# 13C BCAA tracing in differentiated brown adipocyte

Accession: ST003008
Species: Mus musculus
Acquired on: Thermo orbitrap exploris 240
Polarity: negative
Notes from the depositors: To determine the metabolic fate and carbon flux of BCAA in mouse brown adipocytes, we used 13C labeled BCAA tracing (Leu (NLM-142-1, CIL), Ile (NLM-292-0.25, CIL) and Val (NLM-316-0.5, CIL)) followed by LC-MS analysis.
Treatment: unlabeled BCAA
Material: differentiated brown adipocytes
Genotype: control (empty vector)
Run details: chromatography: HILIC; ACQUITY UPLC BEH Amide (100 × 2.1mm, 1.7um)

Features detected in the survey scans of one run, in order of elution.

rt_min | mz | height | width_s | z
9.95 | 252.884 | 2.2e5 | 59 | -
9.95 | 152.065 | 1.1e5 | 132 | -
9.95 | 80.917 | 9.5e4 | 79 | -
9.96 | 135.945 | 5.3e5 | 5 | -
9.96 | 179.038 | 2.7e5 | 7 | -
9.96 | 254.961 | 2.5e5 | 73 | -
9.96 | 254.882 | 2.1e5 | 64 | -
9.96 | 184.938 | 1.6e5 | 56 | -
9.96 | 370.868 | 9.8e4 | 59 | -
9.99 | 210.932 | 1.0e6 | 11 | -
9.99 | 209.934 | 2.4e5 | 12 | 1
9.99 | 162.956 | 2.3e5 | 5 | -
9.99 | 250.982 | 1.7e5 | 72 | -
9.99 | 252.979 | 8.1e4 | 63 | -
10.00 | 252.924 | 1.8e5 | 15 | -
10.00 | 236.988 | 1.1e5 | 17 | -
10.02 | 394.974 | 2.6e5 | 17 | 1
10.02 | 474.843 | 2.0e5 | 16 | -
10.02 | 164.951 | 9.2e4 | 16 | -
10.02 | 96.960 | 9.2e4 | 28 | -
10.02 | 234.914 | 8.0e4 | 13 | -
10.03 | 119.035 | 3.3e5 | 23 | -
10.03 | 414.875 | 2.2e5 | 15 | 1
10.03 | 184.938 | 1.7e5 | 62 | -
10.05 | 340.924 | 1.8e5 | 27 | -
10.05 | 396.865 | 1.3e5 | 17 | 1
10.05 | 348.934 | 1.1e5 | 16 | -
10.07 | 418.901 | 2.2e5 | 27 | -
10.10 | 181.009 | 1.1e5 | 21 | -
10.14 | 336.899 | 1.0e6 | 28 | 1
10.14 | 335.902 | 2.7e5 | 28 | -
10.16 | 360.934 | 1.1e5 | 29 | 1
10.21 | 312.908 | 1.2e5 | 4 | -
10.26 | 94.981 | 1.2e6 | 13 | -
10.30 | 146.966 | 3.3e5 | 8 | -
10.33 | 276.932 | 6.4e5 | 36 | -
10.33 | 380.905 | 2.2e5 | 28 | -
10.35 | 275.935 | 1.7e5 | 34 | -
10.35 | 440.872 | 1.2e5 | 28 | -
10.35 | 277.931 | 1.1e5 | 37 | -
10.35 | 404.941 | 7.9e4 | 31 | -
10.38 | 241.001 | 1.2e5 | 31 | -
10.40 | 379.909 | 1.2e5 | 27 | -
10.41 | 343.898 | 1.1e5 | 22 | 1
10.45 | 338.930 | 2.2e5 | 13 | -
10.47 | 146.966 | 7.6e5 | 15 | -
10.47 | 96.977 | 2.3e5 | 3 | -
10.47 | 198.954 | 1.3e5 | 42 | -
10.47 | 341.924 | 9.1e4 | 18 | -
10.47 | 303.001 | 8.8e4 | 11 | -
10.48 | 357.937 | 1.1e6 | 10 | 1
10.48 | 339.927 | 8.8e5 | 13 | -
10.48 | 303.997 | 3.3e5 | 12 | -
10.48 | 383.934 | 1.4e5 | 9 | 1
10.48 | 279.961 | 1.2e5 | 13 | -
10.49 | 356.941 | 2.9e5 | 11 | -
10.49 | 330.919 | 1.5e5 | 42 | 1
10.51 | 299.972 | 1.0e5 | 40 | -
10.51 | 257.925 | 9.5e4 | 39 | -
10.52 | 96.977 | 4.1e5 | 3 | -
10.52 | 258.921 | 3.4e5 | 42 | -
10.53 | 91.040 | 4.2e5 | 9 | -
10.53 | 300.968 | 3.9e5 | 40 | -
10.53 | 179.038 | 3.7e5 | 69 | -
10.56 | 95.980 | 6.8e5 | 7 | -
10.58 | 76.970 | 1.1e6 | 11 | -
10.60 | 96.977 | 4.8e5 | 7 | -
10.60 | 173.957 | 3.7e5 | 10 | -
10.60 | 94.983 | 1.2e5 | 3 | -
10.64 | 182.989 | 2.7e5 | 21 | -
10.66 | 135.045 | 1.3e5 | 70 | -
10.67 | 137.941 | 1.1e6 | 27 | -
10.68 | 146.966 | 3.5e5 | 8 | -
10.70 | 96.977 | 4.9e5 | 10 | -
10.70 | 121.030 | 3.5e5 | 15 | -
10.73 | 98.967 | 1.8e5 | 38 | -
10.73 | 136.948 | 9.1e4 | 39 | -
10.75 | 96.970 | 4.8e5 | 23 | -
10.77 | 85.029 | 2.5e5 | 18 | -
10.79 | 76.970 | 1.1e6 | 11 | -
10.79 | 154.947 | 5.6e5 | 21 | -
10.88 | 173.957 | 4.4e5 | 18 | -
10.90 | 76.970 | 1.2e6 | 7 | -
10.90 | 95.980 | 7.8e5 | 21 | -
10.90 | 96.977 | 5.5e5 | 9 | -
10.90 | 146.966 | 5.1e5 | 12 | -
10.90 | 151.061 | 2.2e5 | 39 | -
10.94 | 137.941 | 8.0e5 | 15 | -
10.94 | 96.977 | 5.3e5 | 4 | -
10.97 | 146.966 | 5.7e5 | 4 | -
11.01 | 73.030 | 3.2e5 | 20 | -
11.05 | 95.980 | 7.7e5 | 4 | -
11.07 | 154.947 | 6.6e5 | 12 | -
11.09 | 174.955 | 2.9e5 | 6 | -
11.12 | 96.977 | 4.9e5 | 7 | -
11.16 | 134.973 | 2.4e5 | 32 | -
11.18 | 174.955 | 2.8e5 | 4 | -
11.18 | 176.984 | 1.7e5 | 32 | -
11.22 | 146.966 | 7.9e5 | 15 | -
11.22 | 73.030 | 3.7e5 | 6 | -
11.25 | 137.941 | 5.8e5 | 10 | -
11.25 | 156.999 | 1.5e5 | 67 | -
11.26 | 179.038 | 4.1e5 | 11 | -
11.27 | 173.957 | 5.0e5 | 50 | -
11.27 | 156.001 | 2.3e5 | 53 | -
11.29 | 159.009 | 2.6e5 | 47 | -
11.31 | 182.989 | 2.8e5 | 35 | -
11.34 | 146.966 | 8.3e5 | 7 | -
11.35 | 117.929 | 2.1e5 | 54 | -
11.37 | 137.941 | 5.6e5 | 11 | -
11.37 | 96.977 | 4.5e5 | 11 | -
11.37 | 179.038 | 4.2e5 | 8 | -
11.38 | 176.984 | 2.0e5 | 12 | -
11.40 | 159.009 | 2.5e5 | 12 | -
11.40 | 141.017 | 2.1e5 | 30 | -
11.41 | 182.989 | 3.0e5 | 5 | -
11.44 | 154.947 | 6.7e5 | 12 | -
11.51 | 176.984 | 2.0e5 | 11 | -
11.52 | 73.030 | 5.3e5 | 18 | -
11.52 | 182.989 | 3.2e5 | 7 | -
11.55 | 117.929 | 2.4e5 | 14 | -
11.56 | 89.024 | 1.2e6 | 39 | -
11.56 | 96.977 | 4.4e5 | 12 | -
11.60 | 182.989 | 3.2e5 | 5 | -
11.63 | 154.947 | 6.5e5 | 8 | -
11.67 | 176.984 | 2.1e5 | 5 | -
11.70 | 179.038 | 3.7e5 | 3 | -
11.74 | 146.966 | 1.1e6 | 24 | -
11.74 | 73.030 | 7.8e5 | 13 | -
11.78 | 179.038 | 3.7e5 | 5 | -
11.81 | 146.966 | 1.1e6 | 4 | -
11.82 | 154.947 | 6.3e5 | 5 | -
11.83 | 176.984 | 2.1e5 | 8 | -
11.85 | 94.979 | 9.8e4 | 10 | -
11.94 | 135.045 | 1.5e5 | 14 | -
